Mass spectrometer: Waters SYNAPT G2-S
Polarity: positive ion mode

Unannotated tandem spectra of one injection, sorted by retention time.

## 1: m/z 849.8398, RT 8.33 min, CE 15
ProductMz abundance
===================
   84.081       648
   86.097       690
  120.082       999
  136.077       582
  724.764       677
  739.378       604
  744.110       680
  750.988       558
  758.084       674
  785.652       606
  796.655       539
  812.696       813
  819.140       619
  821.315       546
  835.043       679
  836.175       788
  842.724       690
  847.705       682

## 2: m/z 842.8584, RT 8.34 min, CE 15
ProductMz abundance
===================
   58.896       599
   61.945       523
   62.905       742
   64.950       677
   70.066       551
   84.081       548
   86.939       801
  105.863       573
  120.081       571
  136.077       567
  151.913       675
  285.829       649
  728.929       802
  799.017       999
  802.681       878
  807.188       520
  826.013       516
  826.245       526

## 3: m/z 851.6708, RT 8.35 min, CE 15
ProductMz abundance
===================
   70.065       486
   84.081       505
  120.082       999
  129.103       790
  136.075       599
  346.997       885
  694.604       493
  707.156       542
  718.858       815
  762.922       683
  801.171       553
  803.681       457
  806.779       910
  808.127       960
  822.857       566
  828.344       566
  828.378       861
  851.666       792

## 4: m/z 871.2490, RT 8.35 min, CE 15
ProductMz abundance
===================
  110.072       639
  120.081       574
  129.103       999
  136.077       540
  718.335       637
  756.413       567
  762.863       650
  767.863       548
  783.080       570
  793.151       538
  803.796       999
  808.190       574
  823.106       640
  830.236       698
  843.214       623
  857.374       582
  863.219       753
  863.646       633

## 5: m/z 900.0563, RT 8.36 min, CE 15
ProductMz abundance
===================
   70.066       543
   86.097       410
  120.082       590
  129.104       619
  742.223       462
  812.358       423
  817.536       492
  840.064       891
  853.289       999
  874.042       753
  879.012       571
  881.832       367
  882.120       775
  887.802       424
  889.772       543
  891.811       400
  891.913       365
  897.040       350

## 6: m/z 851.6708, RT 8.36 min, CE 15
ProductMz abundance
===================
   86.097       999
  120.082       727
  129.103       929
  136.076       896
  651.217       644
  733.435       870
  758.185       977
  789.735       624
  791.948       876
  795.921       748
  803.085       700
  805.696       848
  806.894       575
  812.469       559
  841.722       796
  843.133       832
  848.353       694
  850.017       802

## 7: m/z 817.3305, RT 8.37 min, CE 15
ProductMz abundance
===================
   70.065       999
  110.072       491
  120.082       966
  129.104       925
  136.078       707
  159.092       430
  652.613       609
  683.978       528
  692.736       507
  709.514       617
  726.649       587
  752.276       467
  760.584       463
  769.388       447
  773.981       638
  775.798       601
  781.403       558
  817.336       623

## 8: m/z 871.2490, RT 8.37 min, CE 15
ProductMz abundance
===================
   70.066       567
   84.081       607
  120.081       907
  129.104       781
  136.075       499
  793.730       999
  803.313       786
  819.625       749
  828.547       444
  833.894       473
  835.222       424
  837.030       508
  837.842       650
  842.674       418
  844.556       602
  848.064       431
  864.841       415
  864.902       480

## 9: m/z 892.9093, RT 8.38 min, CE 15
ProductMz abundance
===================
   59.925       950
   73.980       628
   83.037       742
   89.049       712
   90.080       656
  129.103       657
  172.170       576
  192.820       558
  271.020       770
  773.604       582
  817.205       552
  835.762       753
  838.319       592
  843.365       648
  844.761       961
  851.407       643
  872.450       615
  888.912       999

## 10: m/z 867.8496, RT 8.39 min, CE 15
ProductMz abundance
===================
  120.082       755
  129.103       428
  136.075       426
  666.155       419
  709.395       466
  748.555       408
  788.244       434
  793.677       486
  802.421       555
  813.635       519
  835.854       499
  842.489       460
  849.900       466
  850.730       503
  857.316       513
  863.580       999
  864.383       489
  865.272       445

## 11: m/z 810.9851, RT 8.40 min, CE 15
ProductMz abundance
===================
   70.066       861
   84.081       718
   86.097       983
  110.072       783
  120.082       915
  129.104       778
  642.831       681
  673.066       696
  758.903       619
  760.400       629
  760.897       618
  761.729       629
  778.535       762
  783.949       999
  788.592       641
  792.425       595
  801.912       935
  803.347       824

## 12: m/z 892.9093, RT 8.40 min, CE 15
ProductMz abundance
===================
   60.938       690
   84.082       636
   86.097       510
  120.082       592
  129.103       803
  136.077       621
  770.361       999
  773.092       842
  781.929       530
  852.975       579
  867.464       494
  868.295       476
  871.349       657
  880.591       743
  882.845       618
  884.621       555
  890.914       464
  892.918       709

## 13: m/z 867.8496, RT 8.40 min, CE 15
ProductMz abundance
===================
   86.097       467
  120.082       738
  136.076       498
  725.700       528
  748.900       556
  767.723       475
  771.027       491
  791.420       509
  792.134       800
  798.440       849
  816.148       616
  819.591       878
  821.565       770
  826.914       608
  854.595       525
  855.672       484
  859.700       999
  865.506       791

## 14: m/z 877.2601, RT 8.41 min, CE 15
ProductMz abundance
===================
   86.097       505
  120.082       557
  136.077       584
  719.772       451
  775.743       489
  778.828       467
  784.181       441
  785.637       695
  803.202       455
  807.265       426
  815.697       999
  817.749       531
  830.624       362
  831.229       551
  837.241       405
  849.337       611
  870.640       354
  875.410       437

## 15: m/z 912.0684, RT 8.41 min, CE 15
ProductMz abundance
===================
  120.082       719
  129.104       484
  755.655       999
  762.614       383
  766.300       390
  771.260       499
  779.763       370
  811.848       572
  823.029       394
  853.500       510
  856.052       479
  881.685       484
  882.233       556
  884.762       400
  887.272       380
  888.757       693
  908.097       648
  908.980       482

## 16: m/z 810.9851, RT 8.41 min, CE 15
ProductMz abundance
===================
   84.046       539
   86.098       585
  120.081       999
  129.103       674
  136.075       794
  681.604       611
  689.482       631
  692.367       542
  697.911       733
  724.371       615
  732.748       825
  762.176       542
  769.192       785
  773.951       611
  785.582       935
  791.414       601
  791.586       656
  801.739       756

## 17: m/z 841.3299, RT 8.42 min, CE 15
ProductMz abundance
===================
   50.079       833
   62.070       733
   83.063       648
   84.052       679
  110.881       644
  127.077       671
  129.103       671
  156.055       697
  208.133       653
  342.958       651
  702.360       635
  759.983       720
  781.195       641
  808.223       833
  813.639       858
  823.421       824
  826.963       906
  835.685       999

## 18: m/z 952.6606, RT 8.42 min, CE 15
ProductMz abundance
===================
   84.081       630
   86.097       665
  120.082       892
  136.078       545
  744.433       540
  801.232       625
  832.631       754
  862.212       550
  871.824       571
  886.296       933
  900.991       569
  932.722       861
  933.573       632
  941.714       870
  948.467       999
  950.071       856
  950.291       591
  950.839       824

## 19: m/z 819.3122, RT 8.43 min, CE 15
ProductMz abundance
===================
   70.066       511
   84.081       558
   86.096       668
  110.072       487
  120.080       606
  129.103       999
  136.077       730
  716.359       522
  726.702       840
  743.566       503
  765.111       554
  768.515       679
  773.079       492
  775.159       544
  781.240       443
  790.067       689
  809.881       606
  816.530       887

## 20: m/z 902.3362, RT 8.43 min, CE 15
ProductMz abundance
===================
   70.066       465
  120.081       634
  129.103       644
  621.057       472
  765.063       430
  793.237       400
  802.656       367
  840.049       383
  848.655       421
  859.433       511
  872.047       384
  877.113       528
  885.383       422
  885.545       559
  887.710       999
  890.138       435
  896.540       371
  899.740       376

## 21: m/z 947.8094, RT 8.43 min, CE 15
ProductMz abundance
===================
  120.083       459
  792.170       552
  811.193       999
  828.787       546
  831.339       460
  849.162       456
  856.817       716
  861.953       553
  873.858       857
  877.415       535
  882.341       536
  902.085       918
  905.005       546
  910.354       857
  925.608       465
  942.447       566
  944.245       439
  946.006       715

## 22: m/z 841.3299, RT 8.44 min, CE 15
ProductMz abundance
===================
   70.066       824
   84.045       585
   84.081       653
   86.097       999
  120.083       885
  129.103       900
  169.133       586
  757.658       676
  794.961       594
  809.855       749
  811.466       587
  814.445       760
  815.184       585
  815.814       731
  816.605       631
  834.833       760
  837.742       624
  839.145       774

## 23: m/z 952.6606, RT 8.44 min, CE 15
ProductMz abundance
===================
   96.130       999
  750.979       517
  757.977       466
  776.472       429
  805.295       554
  824.999       454
  825.718       454
  901.685       529
  906.301       432
  910.446       795
  927.905       413
  928.484       892
  941.284       558
  944.300       646
  947.177       831
  948.855       585
  950.294       414
  952.667       540

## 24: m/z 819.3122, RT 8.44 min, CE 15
ProductMz abundance
===================
   70.065       552
   86.097       531
  120.082       995
  129.102       747
  136.076       848
  663.045       816
  677.617       587
  760.525       664
  781.140       519
  781.994       534
  788.833       521
  789.632       999
  792.266       740
  803.193       564
  804.000       542
  808.755       650
  815.250       532
  817.418       568

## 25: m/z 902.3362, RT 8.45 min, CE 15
ProductMz abundance
===================
  136.078       498
  164.965       999
  743.814       674
  754.882       815
  767.277       586
  769.670       481
  774.763       505
  829.896       646
  842.572       507
  859.968       455
  863.978       748
  875.163       446
  880.119       488
  884.554       479
  885.198       786
  893.186       436
  893.417       489
  898.793       470

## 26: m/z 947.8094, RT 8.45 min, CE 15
ProductMz abundance
===================
   86.097       616
  100.861       795
  728.515       677
  732.241       997
  742.091       527
  806.734       910
  830.829       695
  840.853       552
  848.992       792
  877.470       925
  878.027       611
  883.014       999
  904.163       565
  909.481       621
  915.030       943
  927.514       579
  940.112       583
  944.767       599

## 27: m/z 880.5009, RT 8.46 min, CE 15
ProductMz abundance
===================
   70.988       840
   74.893       999
   79.939       744
   83.091       737
   96.088       615
  111.921       611
  799.181       897
  803.182       835
  809.856       713
  827.036       618
  833.656       860
  834.829       607
  835.204       664
  842.902       600
  854.720       778
  866.579       610
  867.139       639
  871.440       951

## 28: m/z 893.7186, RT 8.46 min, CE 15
ProductMz abundance
===================
   86.097       684
   88.872       867
  120.082       650
  129.103       827
  136.077       859
  688.260       999
  784.432       529
  790.112       716
  813.740       593
  825.926       562
  853.309       637
  860.704       647
  863.439       715
  864.724       887
  874.617       602
  883.657       807
  884.339       495
  889.547       492

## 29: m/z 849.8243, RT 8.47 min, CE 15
ProductMz abundance
===================
   84.082       589
  120.081       643
  129.103       472
  136.076       815
  252.879       453
  707.849       456
  732.090       509
  744.362       999
  763.661       575
  771.601       472
  783.130       459
  785.160       638
  789.097       520
  814.371       708
  817.277       743
  831.462       659
  838.453       956
  840.169       440

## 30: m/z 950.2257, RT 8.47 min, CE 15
ProductMz abundance
===================
   84.081       550
  129.103       830
  697.444       593
  726.380       999
  786.233       609
  808.630       613
  858.592       844
  862.113       818
  874.378       510
  915.586       686
  916.658       571
  920.647       618
  933.491       646
  939.432       840
  941.980       554
  943.393       576
  943.828       516
  948.219       619

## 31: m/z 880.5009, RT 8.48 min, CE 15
ProductMz abundance
===================
   86.097       780
  120.081       786
  136.075       480
  646.819       652
  738.439       479
  777.384       524
  790.490       870
  808.963       999
  810.092       802
  818.747       576
  834.231       673
  834.438       703
  839.309       571
  843.247       751
  849.119       559
  857.766       608
  876.305       662
  877.677       790

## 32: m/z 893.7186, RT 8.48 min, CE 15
ProductMz abundance
===================
   84.081       532
   86.097       717
  120.081       995
  129.103       458
  136.077       467
  367.421       999
  745.925       662
  791.506       705
  823.390       440
  830.983       640
  858.894       416
  872.394       476
  874.359       483
  881.213       408
  883.593       455
  885.042       443
  890.847       407
  890.960       493

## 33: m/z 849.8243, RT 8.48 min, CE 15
ProductMz abundance
===================
   86.097       599
  120.082       898
  129.103       442
  136.075       468
  201.124       438
  682.596       800
  792.896       444
  796.420       484
  798.339       416
  809.408       682
  814.353       447
  831.147       658
  832.216       999
  836.064       743
  836.537       886
  838.448       392
  841.230       390
  847.184       501

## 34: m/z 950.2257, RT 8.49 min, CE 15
ProductMz abundance
===================
  136.077       622
  754.460       746
  789.232       572
  838.060       585
  857.240       613
  867.051       773
  875.826       682
  881.727       758
  893.920       631
  901.474       594
  901.920       679
  904.831       710
  922.797       588
  934.296       844
  936.265       570
  939.634       999
  940.801       923
  948.317       978

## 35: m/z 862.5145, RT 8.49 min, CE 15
ProductMz abundance
===================
   70.065       595
   84.044       476
   86.097       449
  120.083       406
  136.075       472
  731.040       467
  754.233       481
  789.705       446
  796.705       716
  796.741       537
  814.693       394
  815.711       391
  818.230       492
  828.748       599
  851.260       465
  854.913       446
  856.506       999
  857.400       425

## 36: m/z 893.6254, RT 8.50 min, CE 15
ProductMz abundance
===================
   84.024       521
  102.111       482
  140.963       478
  224.232       685
  818.098       529
  822.674       482
  825.498       999
  826.743       651
  839.891       747
  841.215       927
  849.000       646
  849.992       554
  857.353       546
  859.783       495
  863.651       534
  873.767       535
  874.536       539
  876.888       508

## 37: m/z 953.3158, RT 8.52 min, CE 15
ProductMz abundance
===================
   86.097       620
  129.103       933
  828.370       624
  849.546       484
  854.097       667
  859.479       639
  888.709       999
  893.843       530
  900.663       651
  921.648       758
  939.962       635
  940.188       735
  941.831       543
  944.839       905
  945.818       722
  950.864       735
  951.119       736
  951.659       510

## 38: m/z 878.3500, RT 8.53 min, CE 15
ProductMz abundance
===================
   84.081       411
  110.073       498
  120.081       518
  129.104       467
  136.078       686
  651.324       382
  677.101       814
  753.569       385
  758.167       491
  796.550       395
  817.142       549
  835.906       948
  839.434       507
  847.914       387
  857.054       504
  870.034       880
  873.580       739
  874.743       999

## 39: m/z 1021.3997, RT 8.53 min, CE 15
ProductMz abundance
===================
  752.738       647
  826.948       359
  878.118       370
  894.361       755
  922.446       519
  924.487       379
  941.997       499
  968.994       670
  971.959       401
  993.931       692
  999.523       448
 1005.901       371
 1007.109       364
 1015.560       897
 1016.846       527
 1017.631       364
 1019.277       747
 1021.400       999

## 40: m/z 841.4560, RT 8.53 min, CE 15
ProductMz abundance
===================
   84.081       636
   86.097       635
  120.081       614
  129.103       739
  136.076       389
  676.353       549
  694.357       999
  748.966       377
  760.099       393
  795.295       433
  797.685       443
  806.282       381
  819.727       509
  829.164       416
  830.914       625
  835.516       419
  836.570       401
  838.844       598

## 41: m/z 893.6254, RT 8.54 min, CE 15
ProductMz abundance
===================
   84.081       680
  120.081       561
  129.103       631
  664.221       527
  731.011       532
  824.752       511
  849.189       513
  850.667       953
  858.477       430
  858.682       496
  863.246       511
  872.130       999
  872.653       470
  879.958       420
  884.122       549
  889.635       652
  890.257       504
  891.831       454

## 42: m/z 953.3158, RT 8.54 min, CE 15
ProductMz abundance
===================
  129.103       521
  817.267       368
  825.001       337
  848.806       362
  852.141       337
  853.819       476
  856.923       492
  911.354       871
  923.875       355
  932.203       437
  937.359       999
  940.402       514
  945.584       396
  946.444       345
  948.280       580
  948.556       527
  949.782       376
  951.606       570

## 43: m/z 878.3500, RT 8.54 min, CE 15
ProductMz abundance
===================
  129.102       556
  136.076       524
  598.972       836
  709.523       795
  742.192       999
  770.877       753
  803.624       841
  806.331       755
  809.736       631
  811.530       669
  812.292       797
  813.341       556
  826.340       521
  855.742       523
  868.859       667
  869.288       848
  874.940       607
  876.169       897

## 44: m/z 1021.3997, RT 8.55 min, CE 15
ProductMz abundance
===================
  802.087       295
  802.845       261
  803.345       248
  814.872       338
  838.140       339
  866.015       433
  874.824       320
  902.347       409
  933.478       339
  947.848       234
  981.451       381
  983.415       276
  986.449       342
  992.805       241
 1010.995       283
 1017.546       289
 1019.352       419
 1021.388       999

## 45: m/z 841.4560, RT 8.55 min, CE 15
ProductMz abundance
===================
   70.066       380
   86.098       619
  120.081       701
  129.103       999
  136.077       401
  693.741       368
  735.303       449
  744.670       374
  749.139       874
  764.531       408
  773.968       357
  816.705       465
  825.275       571
  826.724       963
  830.399       605
  832.664       380
  836.776       490
  836.891       391

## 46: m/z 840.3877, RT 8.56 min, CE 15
ProductMz abundance
===================
   57.060       651
   63.963       495
   71.051       855
   84.081       602
   95.927       525
   96.097       671
  129.102       611
  150.190       704
  165.912       613
  771.680       623
  775.406       553
  798.303       857
  806.407       696
  808.805       999
  811.710       554
  830.868       920
  832.583       511
  833.856       648

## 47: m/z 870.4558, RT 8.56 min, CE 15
ProductMz abundance
===================
   84.081       549
   86.097       769
  120.081       999
  726.834       588
  730.442       555
  764.460       627
  802.860       719
  809.636       769
  811.921       556
  838.018       641
  845.005       569
  845.957       682
  852.328       556
  856.064       678
  857.516       617
  859.030       806
  863.518       601
  864.794       980

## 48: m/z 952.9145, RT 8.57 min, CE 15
ProductMz abundance
===================
  120.081       381
  129.104       424
  284.817       999
  683.795       486
  740.875       750
  740.893       420
  838.916       370
  881.324       399
  901.914       386
  902.146       368
  903.099       496
  910.607       358
  932.664       493
  940.318       430
  940.399       381
  944.001       361
  946.928       589
  950.764       415

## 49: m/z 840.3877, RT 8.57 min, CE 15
ProductMz abundance
===================
   84.081       440
   86.096       354
  120.082       337
  129.103       433
  136.076       325
  741.507       420
  775.841       308
  782.468       254
  782.779       398
  795.844       346
  817.423       242
  823.550       230
  824.492       298
  828.114       322
  829.420       327
  834.483       366
  836.867       231
  840.393       999

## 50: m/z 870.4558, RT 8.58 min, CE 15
ProductMz abundance
===================
   86.096       569
  120.082       999
  136.077       606
  678.805       628
  716.254       738
  764.086       659
  778.810       716
  804.890       602
  815.722       718
  819.114       558
  820.476       637
  824.121       684
  824.688       633
  830.698       596
  861.100       563
  865.458       592
  865.783       876
  867.897       696

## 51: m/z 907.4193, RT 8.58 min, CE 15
ProductMz abundance
===================
   70.066       296
  251.200       999
  737.254       307
  790.412       324
  795.563       356
  818.686       292
  823.525       306
  830.860       392
  864.852       353
  864.966       282
  866.890       289
  887.674       284
  888.466       753
  889.253       368
  894.114       574
  899.756       538
  899.771       346
  903.138       317

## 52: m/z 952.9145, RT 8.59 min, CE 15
ProductMz abundance
===================
  136.077       452
  837.088       413
  856.440       426
  856.635       460
  865.645       751
  866.857       458
  893.684       408
  896.176       408
  896.267       999
  902.832       552
  927.213       652
  929.356       669
  940.775       448
  942.608       381
  949.675       601
  950.968       383
  951.151       390
  952.926       603

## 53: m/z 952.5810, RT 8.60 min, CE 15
ProductMz abundance
===================
   76.904       982
   86.965       999
  191.830       655
  560.131       700
  811.180       613
  814.635       775
  831.582       580
  886.452       741
  908.933       690
  909.693       706
  913.194       575
  918.669       646
  924.464       589
  931.787       586
  941.916       572
  942.954       893
  945.012       595
  949.234       625

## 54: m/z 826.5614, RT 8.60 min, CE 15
ProductMz abundance
===================
   84.080       365
  120.081       583
  129.102       451
  136.076       367
  155.182       423
  199.014       429
  673.031       322
  699.663       459
  709.632       656
  723.028       398
  752.940       432
  755.084       433
  755.997       310
  768.833       576
  783.276       512
  819.449       465
  822.771       999
  824.670       716

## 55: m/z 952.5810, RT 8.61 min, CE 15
ProductMz abundance
===================
  129.103       482
  806.134       453
  806.748       479
  855.550       396
  868.346       420
  880.568       500
  887.396       446
  891.024       400
  901.864       419
  903.880       596
  914.882       999
  924.428       411
  926.616       482
  938.872       743
  944.072       779
  948.893       547
  950.554       463
  951.021       517

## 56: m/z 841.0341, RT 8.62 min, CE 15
ProductMz abundance
===================
   84.082       384
   86.098       565
  120.081       747
  129.104       761
  136.077       511
  669.004       566
  689.154       391
  731.958       510
  752.381       546
  779.811       357
  792.149       400
  797.821       661
  802.912       999
  812.163       355
  824.823       473
  830.836       589
  831.085       806
  831.815       353

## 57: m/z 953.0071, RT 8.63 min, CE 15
ProductMz abundance
===================
   57.899       597
   63.953       666
   71.929       544
  811.280       639
  813.859       559
  836.139       579
  868.257       527
  868.412       519
  873.445       558
  889.507       542
  891.721       999
  916.800       888
  932.231       561
  935.433       612
  935.943       776
  943.693       519
  944.671       567
  948.038       843

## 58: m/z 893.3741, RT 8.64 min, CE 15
ProductMz abundance
===================
   84.082       470
   86.097       577
  120.082       753
  129.102       843
  784.079       493
  801.901       474
  805.749       409
  838.612       459
  848.879       440
  853.468       677
  855.538       999
  859.820       407
  876.758       424
  885.642       504
  890.349       413
  890.475       491
  890.898       456
  891.165       585

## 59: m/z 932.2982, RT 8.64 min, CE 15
ProductMz abundance
===================
  129.104       420
  266.851       467
  663.979       660
  716.066       373
  777.542       357
  813.786       999
  822.834       455
  842.583       339
  859.777       401
  862.672       360
  867.462       350
  894.616       382
  913.509       418
  914.142       372
  915.745       392
  917.469       847
  927.435       450
  930.145       376

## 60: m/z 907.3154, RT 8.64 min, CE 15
ProductMz abundance
===================
  719.426       474
  742.724       732
  764.699       488
  808.171       487
  818.968       425
  830.601       409
  849.601       614
  857.863       484
  863.210       501
  871.741       408
  876.357       597
  880.264       536
  889.377       425
  899.763       999
  902.853       472
  904.148       474
  905.163       488
  905.599       417

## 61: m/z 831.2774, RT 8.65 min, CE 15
ProductMz abundance
===================
  129.101       550
  663.478       545
  701.597       554
  766.327       588
  777.329       999
  777.926       600
  779.964       607
  789.630       773
  791.832       697
  793.144       547
  797.753       545
  800.874       718
  805.670       884
  806.150       759
  809.094       631
  811.361       914
  812.175       837
  823.653       550

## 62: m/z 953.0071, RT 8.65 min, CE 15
ProductMz abundance
===================
   86.097       898
  120.081       634
  803.381       656
  845.975       928
  871.463       621
  878.355       833
  880.778       662
  894.695       691
  910.833       788
  924.761       622
  930.375       999
  932.844       894
  941.769       693
  942.031       601
  943.617       932
  943.834       932
  946.067       801
  950.815       619

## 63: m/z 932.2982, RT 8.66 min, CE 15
ProductMz abundance
===================
  120.082       789
  811.871       639
  843.963       688
  847.449       879
  865.141       600
  867.058       806
  893.650       970
  896.719       688
  900.956       884
  904.649       791
  919.917       748
  920.024       935
  920.058       684
  924.870       884
  926.522       660
  927.896       779
  929.662       872
  930.735       999

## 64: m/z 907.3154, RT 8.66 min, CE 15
ProductMz abundance
===================
   86.097       613
  120.081       631
  136.077       606
  731.172       869
  732.840       734
  762.888       888
  819.251       667
  822.093       657
  824.484       665
  827.650       941
  836.604       706
  852.600       618
  852.717       674
  870.524       999
  877.911       594
  880.606       632
  891.167       827
  903.828       990

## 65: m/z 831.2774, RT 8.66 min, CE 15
ProductMz abundance
===================
   84.082       438
  110.072       451
  120.081       599
  129.103       635
  721.527       719
  730.208       717
  765.737       473
  769.925       529
  778.809       450
  784.203       553
  785.501       483
  794.441       999
  804.434       570
  813.957       879
  817.595       821
  819.546       492
  821.077       558
  828.254       578

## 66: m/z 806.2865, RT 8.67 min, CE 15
ProductMz abundance
===================
   50.924       577
   53.908       710
   76.024       442
   78.010       474
   94.077       907
  115.039       454
  129.103       431
  138.976       775
  164.183       971
  286.339       465
  750.461       825
  771.560       455
  774.617       473
  776.720       691
  778.894       843
  783.695       490
  795.737       800
  795.895       999

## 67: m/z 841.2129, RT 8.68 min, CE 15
ProductMz abundance
===================
   84.082       815
   86.097       590
  117.081       645
  120.082       700
  129.103       831
  136.077       498
  181.784       438
  717.936       698
  779.485       999
  797.488       453
  806.268       574
  813.575       944
  823.922       438
  824.857       495
  825.000       449
  831.206       700
  836.045       703
  838.378       504

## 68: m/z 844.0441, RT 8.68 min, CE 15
ProductMz abundance
===================
   84.083       566
  110.072       416
  120.082       802
  623.045       506
  654.937       684
  730.382       471
  772.947       385
  774.519       622
  778.292       568
  782.627       563
  787.964       510
  802.842       515
  835.936       385
  836.505       474
  836.682       780
  840.459       453
  841.703       999
  841.987       902

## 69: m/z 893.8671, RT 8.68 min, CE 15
ProductMz abundance
===================
   86.097       999
  120.083       890
  129.103       700
  136.077       749
  686.186       862
  717.230       667
  762.383       797
  805.662       686
  845.323       791
  848.155       616
  853.781       913
  869.402       636
  875.898       744
  882.728       642
  887.210       709
  887.526       918
  892.029       635
  893.862       672

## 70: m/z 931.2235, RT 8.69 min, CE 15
ProductMz abundance
===================
  129.102       494
  246.050       552
  748.156       528
  789.877       621
  829.397       715
  869.576       516
  884.442       919
  890.877       810
  892.104       518
  904.333       719
  908.147       506
  909.294       685
  912.562       883
  915.301       689
  921.259       999
  928.643       649
  928.731       760
  928.758       508

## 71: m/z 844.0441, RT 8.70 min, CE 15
ProductMz abundance
===================
   84.082       552
   86.098       519
  120.082       696
  136.075       525
  704.840       533
  718.114       909
  719.579       758
  767.464       600
  769.925       794
  794.953       998
  797.667       523
  804.121       543
  805.669       607
  818.455       484
  820.105       999
  820.784       821
  833.235       558
  835.228       525

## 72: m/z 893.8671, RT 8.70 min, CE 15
ProductMz abundance
===================
   86.097       500
  120.082       754
  129.103       803
  705.670       489
  717.432       499
  729.108       662
  783.637       576
  822.067       631
  835.126       568
  836.979       822
  855.941       555
  873.198       488
  874.299       549
  883.628       633
  884.681       588
  890.347       488
  891.393       609
  891.856       999

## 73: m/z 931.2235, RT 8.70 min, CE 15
ProductMz abundance
===================
  120.082       330
  129.102       301
  225.767       999
  758.715       314
  777.695       816
  781.564       290
  821.772       436
  844.553       530
  863.089       367
  865.843       267
  878.671       662
  888.303       293
  905.800       301
  908.985       376
  917.427       472
  921.806       443
  929.395       432
  929.459       404

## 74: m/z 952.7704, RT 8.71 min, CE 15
ProductMz abundance
===================
   87.919       638
  801.161       768
  818.561       711
  856.887       599
  857.988       615
  878.274       702
  894.396       731
  898.959       880
  907.156       749
  909.072       999
  913.282       704
  917.204       608
  930.549       641
  937.867       601
  942.520       587
  945.957       621
  949.868       929
  951.217       612
